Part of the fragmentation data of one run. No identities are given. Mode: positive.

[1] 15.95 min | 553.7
1. 165.2  3%
2. 221.2  3%
3. 223.2  2%
4. 235.4  1%
5. 239.2  11%
6. 257.3  12%
7. 271.3  1%
8. 297.3  7%
9. 299.4  1%
10. 313.4  100%
11. 315.5  8%
12. 327.4  10%
13. 341.4  7%
14. 355.6  1%
15. 536.0  4%

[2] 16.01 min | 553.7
1. 165.2  1%
2. 221.1  1%
3. 223.2  1%
4. 239.2  7%
5. 257.3  15%
6. 297.3  7%
7. 313.4  100%
8. 315.4  7%
9. 327.5  12%
10. 341.4  7%
11. 535.8  2%

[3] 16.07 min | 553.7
1. 165.1  1%
2. 221.3  2%
3. 223.4  1%
4. 239.2  10%
5. 257.4  17%
6. 271.4  2%
7. 297.4  5%
8. 301.4  1%
9. 313.4  100%
10. 315.4  8%
11. 327.5  12%
12. 341.5  8%
13. 535.8  2%

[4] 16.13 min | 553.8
1. 221.2  2%
2. 223.2  1%
3. 239.3  8%
4. 257.3  15%
5. 271.3  2%
6. 297.3  5%
7. 313.4  100%
8. 315.4  7%
9. 327.5  13%
10. 341.5  7%
11. 535.7  3%

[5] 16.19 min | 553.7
1. 165.1  1%
2. 213.3  1%
3. 221.2  2%
4. 239.2  8%
5. 257.4  16%
6. 271.3  1%
7. 297.3  5%
8. 299.5  1%
9. 313.4  100%
10. 315.4  7%
11. 327.5  12%
12. 341.4  9%
13. 355.6  1%
14. 535.8  3%

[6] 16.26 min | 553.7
1. 221.3  2%
2. 223.4  2%
3. 239.2  10%
4. 257.4  17%
5. 271.4  2%
6. 297.3  4%
7. 313.4  100%
8. 315.4  8%
9. 327.4  13%
10. 341.5  5%
11. 535.8  2%

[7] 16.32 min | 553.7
1. 221.3  2%
2. 223.4  1%
3. 239.2  10%
4. 257.3  13%
5. 271.4  4%
6. 297.4  6%
7. 313.4  100%
8. 315.4  6%
9. 327.4  16%
10. 341.4  7%
11. 535.9  2%

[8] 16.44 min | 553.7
1. 165.1  1%
2. 221.3  3%
3. 239.2  10%
4. 257.4  16%
5. 271.2  3%
6. 297.4  6%
7. 299.3  1%
8. 313.4  100%
9. 315.4  8%
10. 327.4  13%
11. 341.4  4%

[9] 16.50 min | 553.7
1. 165.1  1%
2. 221.3  3%
3. 239.3  9%
4. 251.4  1%
5. 257.3  16%
6. 271.4  3%
7. 297.4  5%
8. 313.4  100%
9. 315.4  5%
10. 327.4  12%
11. 341.4  9%
12. 355.6  1%
13. 535.7  3%

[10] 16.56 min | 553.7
1. 205.1  1%
2. 221.3  2%
3. 223.3  2%
4. 239.2  8%
5. 257.4  17%
6. 297.3  4%
7. 299.5  1%
8. 313.4  100%
9. 315.4  7%
10. 327.5  13%
11. 341.4  6%
12. 535.8  2%

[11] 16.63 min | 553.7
1. 205.1  1%
2. 221.2  2%
3. 237.3  2%
4. 239.3  10%
5. 257.3  14%
6. 297.4  5%
7. 299.3  1%
8. 313.4  100%
9. 315.3  7%
10. 327.4  12%
11. 341.4  8%
12. 535.8  3%

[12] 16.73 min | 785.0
1. 356.2  5%
2. 380.4  9%
3. 502.5  53%
4. 504.6  100%
5. 520.7  14%
6. 522.0  9%
7. 522.7  38%
8. 525.5  7%
9. 559.7  7%
10. 565.7  6%
11. 567.2  17%
12. 599.7  42%
13. 612.9  7%
14. 717.1  11%
15. 725.6  10%
16. 727.0  9%
17. 737.8  9%
18. 738.9  6%
19. 741.1  9%
20. 741.8  6%
21. 749.1  5%

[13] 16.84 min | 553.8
1. 221.3  3%
2. 239.3  11%
3. 257.4  17%
4. 271.4  1%
5. 297.4  4%
6. 313.5  100%
7. 315.4  9%
8. 327.4  12%
9. 341.5  6%
10. 535.8  1%

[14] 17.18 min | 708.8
1. 551.6  1%
2. 553.7  27%
3. 567.8  11%
4. 607.6  20%
5. 663.7  100%

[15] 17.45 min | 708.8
1. 551.6  1%
2. 553.7  23%
3. 567.7  11%
4. 607.6  20%
5. 663.7  100%

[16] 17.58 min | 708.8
1. 553.7  23%
2. 567.8  11%
3. 607.7  20%
4. 663.7  100%

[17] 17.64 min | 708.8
1. 551.6  1%
2. 553.8  23%
3. 567.8  11%
4. 607.6  19%
5. 663.7  100%

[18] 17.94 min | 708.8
1. 551.6  1%
2. 553.8  21%
3. 567.8  9%
4. 607.6  22%
5. 663.7  100%

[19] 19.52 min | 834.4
1. 255.0  1%
2. 267.1  7%
3. 269.1  22%
4. 271.1  1%
5. 281.2  6%
6. 283.1  4%
7. 285.0  19%
8. 297.2  1%
9. 298.9  23%
10. 313.0  2%
11. 325.2  11%
12. 341.1  15%
13. 342.8  4%
14. 344.9  1%
15. 355.2  76%
16. 357.1  1%
17. 358.3  10%
18. 359.0  51%
19. 371.1  94%
20. 373.0  2%
21. 415.2  4%
22. 429.3  92%
23. 445.2  100%
24. 446.5  3%
25. 447.2  6%
26. 503.4  8%
27. 519.2  13%
28. 564.3  2%
29. 640.4  1%
30. 652.9  1%
31. 654.2  5%
32. 756.1  1%

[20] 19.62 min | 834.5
1. 251.1  1%
2. 267.1  6%
3. 269.0  20%
4. 271.0  1%
5. 281.2  6%
6. 282.9  1%
7. 285.1  21%
8. 297.1  2%
9. 298.9  19%
10. 313.0  3%
11. 325.1  14%
12. 341.1  11%
13. 343.0  2%
14. 355.2  83%
15. 358.4  11%
16. 359.0  50%
17. 371.2  97%
18. 373.1  2%
19. 415.3  4%
20. 429.3  94%
21. 445.3  100%
22. 447.0  9%
23. 503.2  7%
24. 519.3  15%
25. 521.0  1%
26. 653.3  2%
27. 654.2  1%

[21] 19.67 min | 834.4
1. 255.1  1%
2. 267.1  8%
3. 269.1  23%
4. 271.1  2%
5. 281.1  7%
6. 283.0  3%
7. 285.1  22%
8. 297.2  2%
9. 298.9  24%
10. 313.0  4%
11. 325.1  10%
12. 341.2  14%
13. 342.4  1%
14. 343.0  3%
15. 345.1  1%
16. 355.2  77%
17. 357.2  1%
18. 358.9  64%
19. 371.2  99%
20. 372.8  2%
21. 415.3  4%
22. 429.2  93%
23. 445.2  100%
24. 446.3  2%
25. 447.1  9%
26. 503.2  8%
27. 519.3  14%
28. 563.3  2%
29. 564.3  2%
30. 579.2  1%
31. 653.5  2%
32. 654.3  5%
33. 756.1  2%

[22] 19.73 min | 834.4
1. 251.1  1%
2. 267.1  8%
3. 269.2  25%
4. 271.1  3%
5. 281.2  7%
6. 283.0  3%
7. 285.1  27%
8. 297.2  2%
9. 298.5  4%
10. 299.1  21%
11. 313.0  3%
12. 325.1  12%
13. 339.2  1%
14. 341.1  15%
15. 343.1  3%
16. 345.0  2%
17. 355.2  88%
18. 357.4  3%
19. 358.9  66%
20. 371.2  100%
21. 372.9  2%
22. 382.0  1%
23. 415.3  5%
24. 429.2  93%
25. 445.2  98%
26. 447.1  12%
27. 503.2  10%
28. 519.2  17%
29. 563.3  1%
30. 564.4  2%
31. 653.4  2%
32. 654.3  6%

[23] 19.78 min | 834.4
1. 251.1  1%
2. 267.1  5%
3. 269.1  22%
4. 271.0  2%
5. 281.1  5%
6. 283.0  2%
7. 285.0  20%
8. 297.1  1%
9. 298.9  21%
10. 303.1  1%
11. 313.1  2%
12. 316.9  1%
13. 325.1  16%
14. 339.3  1%
15. 341.1  14%
16. 343.1  4%
17. 344.8  2%
18. 355.2  72%
19. 358.2  7%
20. 358.9  60%
21. 371.3  93%
22. 373.2  2%
23. 415.3  4%
24. 429.2  95%
25. 445.2  100%
26. 447.0  11%
27. 503.2  8%
28. 519.2  17%
29. 563.4  1%
30. 653.4  2%
31. 654.3  1%
32. 707.8  1%
33. 816.1  1%

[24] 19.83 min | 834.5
1. 255.1  2%
2. 267.1  9%
3. 269.0  27%
4. 271.1  1%
5. 281.1  9%
6. 283.1  2%
7. 285.1  23%
8. 297.1  2%
9. 298.3  2%
10. 299.0  21%
11. 308.9  1%
12. 313.0  2%
13. 323.1  1%
14. 325.1  14%
15. 341.1  12%
16. 343.1  3%
17. 345.0  1%
18. 355.2  75%
19. 357.3  2%
20. 358.4  7%
21. 359.0  60%
22. 371.2  90%
23. 372.9  3%
24. 382.1  1%
25. 415.3  4%
26. 429.3  99%
27. 445.2  100%
28. 446.5  1%
29. 447.1  10%
30. 503.2  8%
31. 519.2  20%
32. 653.4  1%
33. 654.4  2%
34. 727.3  1%
35. 816.4  2%

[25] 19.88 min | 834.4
1. 255.0  1%
2. 267.0  6%
3. 269.1  20%
4. 271.0  2%
5. 281.2  5%
6. 283.0  4%
7. 285.1  22%
8. 297.1  2%
9. 298.9  24%
10. 313.1  2%
11. 325.2  12%
12. 339.3  1%
13. 341.2  14%
14. 343.1  3%
15. 345.0  2%
16. 355.2  79%
17. 359.0  69%
18. 371.3  100%
19. 373.1  3%
20. 415.3  4%
21. 429.3  94%
22. 445.2  97%
23. 447.0  13%
24. 503.3  10%
25. 519.2  17%
26. 521.0  2%
27. 654.3  2%

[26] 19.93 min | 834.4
1. 255.0  1%
2. 267.0  7%
3. 269.0  20%
4. 271.1  1%
5. 281.1  7%
6. 283.0  3%
7. 285.0  20%
8. 297.2  1%
9. 299.0  23%
10. 313.0  2%
11. 325.2  13%
12. 341.2  16%
13. 342.3  1%
14. 342.9  3%
15. 345.0  2%
16. 355.3  75%
17. 358.9  64%
18. 371.1  97%
19. 372.0  1%
20. 373.1  2%
21. 415.2  5%
22. 429.3  88%
23. 445.3  100%
24. 447.0  10%
25. 503.3  8%
26. 518.7  2%
27. 519.3  13%
28. 521.1  2%
29. 579.3  1%
30. 654.3  2%

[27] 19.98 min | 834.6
1. 267.1  7%
2. 269.0  19%
3. 271.1  2%
4. 281.2  5%
5. 283.1  2%
6. 285.0  21%
7. 297.2  2%
8. 298.9  28%
9. 313.0  2%
10. 325.1  10%
11. 341.1  15%
12. 342.3  1%
13. 342.9  6%
14. 344.9  1%
15. 355.2  78%
16. 357.5  2%
17. 358.5  12%
18. 359.1  42%
19. 371.2  100%
20. 373.0  4%
21. 415.3  3%
22. 429.3  89%
23. 445.2  97%
24. 446.9  11%
25. 503.3  7%
26. 519.3  16%

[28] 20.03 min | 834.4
1. 255.1  2%
2. 267.0  9%
3. 269.1  21%
4. 271.0  2%
5. 281.2  5%
6. 282.9  4%
7. 285.1  21%
8. 297.1  2%
9. 298.9  25%
10. 313.0  2%
11. 325.1  9%
12. 327.3  2%
13. 339.1  1%
14. 341.2  13%
15. 342.8  5%
16. 345.1  2%
17. 355.3  78%
18. 357.4  2%
19. 358.9  68%
20. 371.2  87%
21. 373.0  1%
22. 381.7  1%
23. 415.3  4%
24. 429.3  91%
25. 445.2  100%
26. 446.4  1%
27. 447.2  8%
28. 503.4  8%
29. 519.2  15%
30. 564.3  1%
31. 654.1  2%

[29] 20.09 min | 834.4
1. 255.1  1%
2. 267.1  9%
3. 269.1  23%
4. 271.1  2%
5. 281.1  6%
6. 282.4  1%
7. 283.0  3%
8. 285.1  23%
9. 297.1  2%
10. 298.4  2%
11. 299.0  22%
12. 313.0  2%
13. 325.1  14%
14. 341.1  11%
15. 342.9  4%
16. 345.0  2%
17. 355.2  75%
18. 358.9  66%
19. 371.2  97%
20. 372.9  2%
21. 415.3  3%
22. 429.3  100%
23. 445.2  99%
24. 445.9  1%
25. 447.0  11%
26. 503.2  9%
27. 505.3  1%
28. 519.2  17%
29. 521.3  1%
30. 564.3  1%
31. 653.9  3%
32. 756.3  2%

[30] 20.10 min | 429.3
1. 341.2  15%
2. 343.2  3%
3. 358.5  26%
4. 359.1  100%

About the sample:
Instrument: LCQ Fleet
Run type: standard
Dataset: Penicillium allii
Accession: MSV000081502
